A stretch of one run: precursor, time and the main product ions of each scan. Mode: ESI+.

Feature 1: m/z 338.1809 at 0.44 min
202.9063 = 999
134.8894 = 742
220.9195 = 519
225.8853 = 364
214.8503 = 355
119.0345 = 324
157.9625 = 298
218.8945 = 221
217.2444 = 152
134.9443 = 98
152.9069 = 95
233.2278 = 79
216.9234 = 78
158.0020 = 67
119.0666 = 66
122.0807 = 62
201.1449 = 60
227.1076 = 57
226.0721 = 50
141.9671 = 47

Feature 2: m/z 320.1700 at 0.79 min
111.9656 = 999
157.9292 = 763
202.9049 = 618
184.9021 = 601
120.9546 = 306
100.9056 = 291
126.0591 = 268
214.8620 = 222
156.9224 = 222
198.8790 = 221
122.9108 = 212
130.9025 = 190
257.1920 = 170
271.7347 = 139
158.0272 = 100
242.2685 = 96
120.9936 = 88
214.8967 = 85
163.2139 = 77
130.8736 = 59
263.9437 = 59
257.7369 = 56
119.9939 = 55
250.2711 = 55
302.9471 = 55
206.1262 = 54
183.8024 = 53

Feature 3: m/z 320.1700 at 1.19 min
115.0099 = 999
125.0582 = 363
142.9113 = 261
158.0584 = 199
173.0780 = 143
215.8622 = 123
128.9419 = 122
100.0696 = 122
127.9128 = 106
113.8708 = 101
184.8888 = 80
158.0991 = 80
115.1441 = 67
125.1505 = 67
171.0860 = 57
202.9414 = 57
182.9033 = 49
140.9518 = 48
163.1194 = 47
101.0564 = 41

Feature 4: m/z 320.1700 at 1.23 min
128.9098 = 999
202.9064 = 993
144.9074 = 661
138.9197 = 549
125.0605 = 493
128.9489 = 349
178.9118 = 323
111.0369 = 264
184.8960 = 258
212.8581 = 255
103.0383 = 193
136.0633 = 159
186.9306 = 155
138.9641 = 146
108.0835 = 122
202.9735 = 102
173.1537 = 77
262.8427 = 72
280.3427 = 65
173.1862 = 62
129.0483 = 61
125.1284 = 54
135.1084 = 52
204.8296 = 52
218.2157 = 52
107.9159 = 51
230.8236 = 51

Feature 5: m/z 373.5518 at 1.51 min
136.0653 = 999
158.0545 = 392
115.0917 = 326
110.0684 = 282
130.1031 = 281
110.0477 = 273
143.0833 = 171
153.8992 = 132
101.0009 = 125
162.9074 = 123
129.1016 = 120
182.0105 = 115
314.7676 = 113
208.8865 = 105
239.1651 = 87
228.1348 = 72
254.8389 = 65
101.1180 = 57
222.0666 = 56
137.0928 = 53
183.1544 = 45
136.1430 = 44
236.9356 = 43
255.9524 = 41
170.8226 = 41

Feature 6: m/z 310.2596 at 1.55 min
139.0872 = 999
108.9679 = 595
112.1148 = 538
122.0587 = 460
133.9231 = 370
124.0815 = 364
131.0806 = 334
230.9994 = 313
141.1007 = 307
129.1114 = 298
214.8176 = 282
112.0732 = 267
140.0886 = 227
154.0572 = 222
226.7428 = 218
110.0909 = 215
147.9859 = 210
179.0763 = 185
150.9130 = 185
108.0883 = 170
129.1414 = 163
209.8737 = 111
131.9680 = 107
144.9137 = 90
241.0741 = 82
164.8765 = 82
232.0961 = 82
144.9352 = 60

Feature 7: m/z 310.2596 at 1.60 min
122.0585 = 999
139.0814 = 991
110.0968 = 867
208.9328 = 405
132.9907 = 354
133.9955 = 347
112.0735 = 344
151.9073 = 284
112.1110 = 275
124.0735 = 273
167.1054 = 239
178.0145 = 222
206.8846 = 203
112.8982 = 200
164.8643 = 191
186.9133 = 177
108.0825 = 176
140.9059 = 169
203.8068 = 169
140.1110 = 161
134.0613 = 160
120.0859 = 155
167.0736 = 140
114.8722 = 133
120.9813 = 131
181.1388 = 128
161.0034 = 125
235.8501 = 118

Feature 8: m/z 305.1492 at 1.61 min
128.9947 = 999
143.0136 = 699
129.9989 = 632
130.9975 = 493
185.0460 = 394
145.0236 = 343
111.0412 = 322
116.9753 = 310
158.0290 = 265
151.9947 = 258
113.9811 = 258
101.9830 = 238
155.0087 = 230
117.9912 = 226
110.0667 = 225
156.0019 = 223
101.9622 = 206
115.9867 = 195
169.0444 = 186
130.8681 = 183
126.9781 = 174
156.8665 = 160
100.9659 = 155
157.0112 = 145
179.0180 = 141
172.8590 = 140
183.0264 = 136
192.0609 = 134

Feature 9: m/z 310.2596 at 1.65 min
122.0618 = 999
139.0864 = 603
112.0789 = 460
112.1081 = 422
124.0779 = 326
140.0845 = 314
297.0448 = 296
192.8960 = 276
162.8738 = 272
118.9147 = 215
255.1549 = 213
102.9591 = 209
180.8793 = 206
113.0180 = 205
202.9165 = 199
134.8702 = 158
118.0622 = 157
204.8152 = 134
123.0943 = 132
127.0762 = 128
157.9890 = 128
151.0180 = 121
113.1187 = 113
110.0667 = 109
189.9146 = 103
168.0797 = 80
121.0388 = 76
299.2188 = 64

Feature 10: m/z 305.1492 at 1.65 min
145.0243 = 999
128.9938 = 822
157.0235 = 598
130.9967 = 544
155.0119 = 499
154.0136 = 404
127.9953 = 381
126.9809 = 341
183.0394 = 318
144.0172 = 312
114.9799 = 303
143.0113 = 299
129.9937 = 286
181.0208 = 264
147.0212 = 262
100.9632 = 259
184.0472 = 241
169.0273 = 228
159.0168 = 225
101.9834 = 179
102.9819 = 170
146.0043 = 165
185.0394 = 157
125.9855 = 149
113.9807 = 145
133.0041 = 145
115.9802 = 138
171.0355 = 127

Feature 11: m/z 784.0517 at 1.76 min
212.8481 = 999
349.9978 = 566
330.9403 = 494
214.8484 = 376
312.9312 = 362
340.0004 = 360
330.7724 = 272
350.7765 = 246
437.9753 = 240
314.0189 = 232
178.0842 = 220
196.8788 = 206
250.0988 = 197
312.0471 = 195
330.0613 = 193
447.9848 = 183
450.7030 = 164
410.9043 = 154
254.8611 = 154
160.0756 = 151
370.7292 = 146
331.0617 = 139
174.8929 = 137
466.7074 = 133
296.0061 = 125
472.6691 = 123
336.9454 = 121
416.8490 = 119

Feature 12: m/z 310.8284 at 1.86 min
112.1107 = 999
139.0785 = 505
283.8506 = 75
157.9517 = 74
182.1607 = 73
284.2457 = 72
145.8539 = 72
193.0983 = 72
306.0253 = 72
232.9812 = 68
191.1718 = 65
239.2201 = 65
227.1337 = 63
110.0540 = 63
285.9855 = 63
302.0626 = 63
243.1604 = 62

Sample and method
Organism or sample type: Homo sapiens
MS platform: 6530 QTOF
Time: 1 h
Dataset: sildenafil human invitro metabolites as time
Keywords: sildenafil, metabolism
MassIVE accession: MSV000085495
